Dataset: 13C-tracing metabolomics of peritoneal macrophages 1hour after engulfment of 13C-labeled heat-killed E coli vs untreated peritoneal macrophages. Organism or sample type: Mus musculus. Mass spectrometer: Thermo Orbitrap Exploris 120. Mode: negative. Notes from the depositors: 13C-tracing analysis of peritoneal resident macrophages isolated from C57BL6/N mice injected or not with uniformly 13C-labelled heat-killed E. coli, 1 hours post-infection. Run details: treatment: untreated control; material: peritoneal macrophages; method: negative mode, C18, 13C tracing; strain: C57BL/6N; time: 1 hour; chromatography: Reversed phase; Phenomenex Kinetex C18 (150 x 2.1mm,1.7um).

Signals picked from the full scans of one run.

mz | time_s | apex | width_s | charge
701.023 | 39 | 2.8e5 | 2 | -
362.982 | 39 | 2.7e5 | 2 | -
714.954 | 39 | 2.5e5 | 2 | -
594.990 | 39 | 2.5e5 | 2 | -
649.030 | 39 | 2.3e5 | 2 | -
672.944 | 39 | 1.9e5 | 2 | -
587.982 | 39 | 1.9e5 | 2 | -
797.041 | 39 | 1.6e5 | 1 | -
546.963 | 39 | 1.5e5 | 4 | -
892.886 | 39 | 1.3e5 | 4 | -
225.062 | 39 | 1.1e5 | 2 | -
303.005 | 40 | 7.9e5 | 4 | -
495.006 | 40 | 7.5e5 | 3 | -
446.964 | 40 | 5.2e5 | 4 | -
802.953 | 40 | 4.8e5 | 3 | -
358.995 | 40 | 4.0e5 | 3 | -
567.027 | 40 | 3.6e5 | 2 | -
868.925 | 40 | 3.3e5 | 3 | -
440.998 | 40 | 3.1e5 | 2 | -
908.917 | 40 | 2.9e5 | 3 | -
538.965 | 40 | 2.8e5 | 2 | -
860.937 | 40 | 2.8e5 | 2 | -
620.968 | 40 | 2.6e5 | 3 | -
673.950 | 40 | 2.6e5 | 2 | -
157.012 | 40 | 2.4e5 | 4 | -
652.945 | 40 | 2.4e5 | 2 | -
594.948 | 40 | 2.3e5 | 2 | -
671.934 | 40 | 2.2e5 | 2 | -
221.002 | 40 | 2.1e5 | 4 | -
750.980 | 40 | 2.0e5 | 1 | -
673.028 | 40 | 2.0e5 | 2 | -
661.970 | 40 | 1.9e5 | 2 | -
306.982 | 40 | 1.9e5 | 5 | -
731.033 | 40 | 1.9e5 | 1 | -
733.940 | 40 | 1.8e5 | 4 | -
602.977 | 40 | 1.7e5 | 2 | -
608.988 | 40 | 1.5e5 | 2 | -
370.992 | 40 | 1.4e5 | 5 | -
551.952 | 40 | 1.2e5 | 2 | -
248.997 | 40 | 9.2e5 | 5 | -
